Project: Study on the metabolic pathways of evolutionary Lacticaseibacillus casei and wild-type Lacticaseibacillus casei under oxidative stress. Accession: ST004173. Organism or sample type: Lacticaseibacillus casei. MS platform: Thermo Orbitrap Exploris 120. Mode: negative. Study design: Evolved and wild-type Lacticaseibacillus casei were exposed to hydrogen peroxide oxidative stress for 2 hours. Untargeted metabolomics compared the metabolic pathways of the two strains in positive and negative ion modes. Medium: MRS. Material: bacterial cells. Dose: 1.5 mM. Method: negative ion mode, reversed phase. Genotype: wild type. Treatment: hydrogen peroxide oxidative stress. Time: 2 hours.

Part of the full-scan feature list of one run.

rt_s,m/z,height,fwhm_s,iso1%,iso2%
153,72.9931,8.2e5,3,-,-
153,318.1673,1.7e6,4,14,-
153,117.0194,8.6e5,2,-,-
154,309.1094,1.5e6,4,15,-
154,301.1519,8.6e5,4,13,-
154,244.1304,7.3e5,5,11,-
154,100.0040,5.0e5,6,-,-
155,117.0194,8.7e5,3,-,-
155,429.2104,7.6e5,5,-,-
155,131.0351,5.9e5,84,-,-
155,403.1836,3.9e5,6,23,-
155,359.1572,4.5e5,4,15,-
156,316.1516,1.6e6,5,-,-
156,391.0858,4.9e5,10,21,-
157,72.9931,7.4e5,3,-,-
157,385.9297,4.8e5,4,-,-
157,325.0131,4.4e5,4,-,-
157,245.1144,2.2e6,4,11,-
157,227.1036,4.6e5,3,-,-
157,387.9267,4.1e5,5,-,-
157,291.0988,1.6e6,5,-,-
157,390.0821,3.2e6,10,-,-
157,259.1300,1.7e6,3,13,-
157,316.1879,4.2e5,4,23,-
158,96.9601,1.8e6,4,-,-
158,129.0194,9.6e5,18,-,-
159,117.0194,9.2e5,4,-,-
159,72.9931,9.0e5,2,-,-
159,88.0040,7.1e5,10,-,-
159,115.0401,6.7e5,105,-,-
160,366.5596,4.3e5,8,-,-
160,616.2590,4.2e5,4,26,-
160,96.9696,1.4e6,18,-,-
160,91.0037,1.3e6,6,-,-
160,355.1623,8.1e5,4,16,-
160,302.1723,5.7e5,3,14,-
160,331.1623,5.3e5,4,-,-
161,786.3761,4.0e5,5,40,-
161,351.1411,7.0e5,4,17,-
161,398.2046,1.9e6,6,20,-
161,117.0194,8.0e5,1,-,-
161,460.2052,5.3e5,4,20,-
161,385.2093,4.5e5,7,-,-
162,112.9857,7.5e5,10,-,-
162,474.1847,4.1e5,5,25,-
162,511.6427,4.9e5,5,41,-
163,96.9601,1.5e6,10,-,-
163,373.1729,4.3e5,3,20,-
163,611.2800,1.5e6,6,31,6
163,399.1887,4.3e5,5,20,-
164,117.0194,9.4e5,3,-,-
164,344.1827,9.1e5,4,-,-
164,72.9931,9.1e5,15,-,-
164,88.0040,6.9e5,114,-,-
164,360.1777,1.5e6,3,16,-
165,410.1683,1.9e6,4,20,-
165,431.1786,8.4e5,3,20,-
165,598.2848,5.6e5,3,29,-
165,940.3654,4.4e5,4,-,-
165,642.2932,8.9e5,3,38,9
165,101.0244,1.6e6,2,-,-
165,274.1410,1.1e6,3,12,-
165,554.2584,8.1e5,3,25,-
165,461.0733,5.0e5,3,37,-
166,302.1360,1.4e6,3,14,-
166,380.1464,4.4e5,2,28,-
166,315.1676,8.5e5,6,15,-
166,641.2545,5.6e5,4,29,-
166,481.2058,4.3e5,3,28,-
166,735.7868,4.3e5,3,69,-
167,101.0244,1.5e6,3,-,-
167,526.2634,9.6e5,3,28,-
167,430.1944,9.3e5,3,19,-
167,382.1621,4.8e5,2,-,-
167,707.2755,7.4e5,3,68,-
167,353.1467,3.2e6,3,19,-
167,834.4237,2.0e6,3,48,14
167,673.3170,1.3e6,2,28,7
167,201.1246,8.1e5,3,10,-
167,270.1461,6.4e5,3,13,-
168,316.1517,1.1e6,2,15,-
168,819.4126,9.6e5,3,40,13
168,632.7647,8.0e5,2,60,-
168,279.1353,6.1e5,2,16,-
168,443.1788,6.0e5,3,-,-
168,371.2414,5.8e5,2,17,-
168,359.1950,3.9e5,2,-,-
168,341.1466,6.6e5,3,17,-
168,212.0566,6.6e5,3,-,-
168,346.1620,6.5e5,5,17,-
169,695.2995,2.0e6,3,35,-
169,308.1255,1.5e6,2,14,-
169,349.1618,1.1e6,3,18,-
169,525.2319,6.2e5,3,-,-
169,698.7917,4.4e5,2,90,-
169,258.1461,2.1e6,3,11,-
169,360.1774,6.9e5,2,17,-
169,379.1726,5.7e5,3,19,-
169,286.1774,4.5e5,2,-,-
169,623.2435,4.5e5,3,-,-
169,366.1307,4.2e5,2,-,-
170,231.1352,1.2e6,2,11,-
170,886.3460,7.8e5,2,98,-
170,272.1618,6.1e5,3,14,-
170,83.0251,4.1e5,6,-,-
170,749.3597,1.9e6,2,42,10
170,669.2849,9.4e5,3,31,-
170,466.1942,7.6e5,3,24,-
170,373.1730,7.6e5,3,17,-
170,469.2420,7.4e5,2,25,-
170,435.2363,7.0e5,2,17,-
170,302.1724,6.2e5,2,18,-
170,741.3907,5.5e5,2,33,-
170,777.4023,1.6e6,2,40,11
170,414.1995,1.0e6,4,22,-
170,235.1090,4.1e5,2,-,-
171,777.3052,6.0e5,2,91,-
171,870.3510,4.2e5,3,75,-
171,935.4223,3.9e5,2,49,-
171,650.2539,3.9e5,4,35,-
171,632.2729,9.1e5,2,-,-
171,393.1548,7.5e5,5,19,28
171,855.3488,5.4e5,2,48,21
171,642.3225,1.0e6,2,40,9
171,667.2696,8.2e5,2,32,-
171,964.4509,6.8e5,3,51,-
171,646.7622,5.3e5,2,45,-
171,304.1516,4.7e5,2,-,-
171,472.2053,4.4e5,2,-,-
171,345.1779,2.3e6,2,15,-
171,221.0933,1.9e6,2,11,-
171,101.0244,1.6e6,3,-,-
171,973.3314,1.5e6,2,44,14
171,430.1944,9.8e5,3,-,-
171,349.1513,6.1e5,2,-,-
171,217.1195,6.0e5,2,-,-
171,765.3073,5.9e5,2,30,-
171,812.3055,4.7e5,2,35,-
171,332.1465,4.4e5,3,-,-
171,291.0988,4.3e5,2,-,-
172,797.8247,2.1e6,3,82,-
172,435.1883,1.3e6,2,25,-
172,279.1353,1.3e6,2,15,-
172,978.4281,1.1e6,2,54,17
172,486.1623,1.1e6,2,42,-
172,618.2634,2.6e6,2,34,7
172,697.3156,9.4e5,2,37,-
172,602.2802,9.2e5,2,27,-
172,937.4024,7.7e5,4,-,-
172,297.0859,5.8e5,3,-,-
172,561.1591,5.3e5,2,-,-
172,647.2578,4.1e5,3,57,-
172,244.1304,2.8e6,2,11,-
172,771.3045,1.6e6,2,77,-
172,679.3066,5.5e5,6,-,-
172,651.3592,5.4e5,2,39,-
172,542.2586,4.4e5,2,-,-
172,667.3062,3.1e6,3,34,8
172,550.1917,1.9e6,2,53,-
172,880.3820,1.8e6,2,50,-
172,784.3496,1.1e6,2,48,-
172,580.2740,1.0e6,3,34,-
172,461.1892,8.6e5,2,17,-
172,519.2315,5.9e5,5,32,-
172,801.3653,4.7e5,2,37,-
172,823.3602,4.7e5,3,-,-
173,795.3656,2.5e6,3,37,10
173,640.2944,1.6e6,2,33,-
173,834.3875,1.3e6,2,31,-
173,696.7696,1.2e6,3,67,-
173,359.1573,8.2e5,3,16,-
173,385.2095,6.1e5,2,-,-
173,777.3649,5.6e5,2,35,-
173,398.2047,1.7e6,2,19,-
173,342.1308,8.1e5,2,15,-
173,502.2161,5.6e5,3,20,-
173,188.0566,4.9e5,4,-,-
173,734.7982,4.5e5,2,62,-
174,640.1938,3.0e6,2,56,-
174,245.1146,2.8e6,2,11,-
174,88.9881,2.8e6,1,-,-
174,511.2164,1.8e6,2,25,-
174,101.0245,1.7e6,52,-,-
174,625.2605,8.9e5,2,28,-
174,355.1989,8.3e5,2,21,-
174,688.2988,4.8e5,3,78,-
174,639.3117,5.4e5,2,-,-
174,331.1788,5.3e5,1,34,-
174,358.1984,2.9e6,2,16,-
174,440.2271,1.2e6,2,20,-
174,227.1040,1.2e6,3,-,-
174,890.4508,1.1e6,2,43,13
174,284.1618,6.9e5,9,-,-
174,559.2373,5.5e5,2,-,-
174,751.2917,4.4e5,3,31,-
174,699.2761,4.4e5,2,71,-
175,456.2105,3.2e6,2,21,-
175,430.1946,1.3e6,2,23,-
175,315.1677,1.1e6,4,12,-
175,435.2007,1.0e6,2,19,-
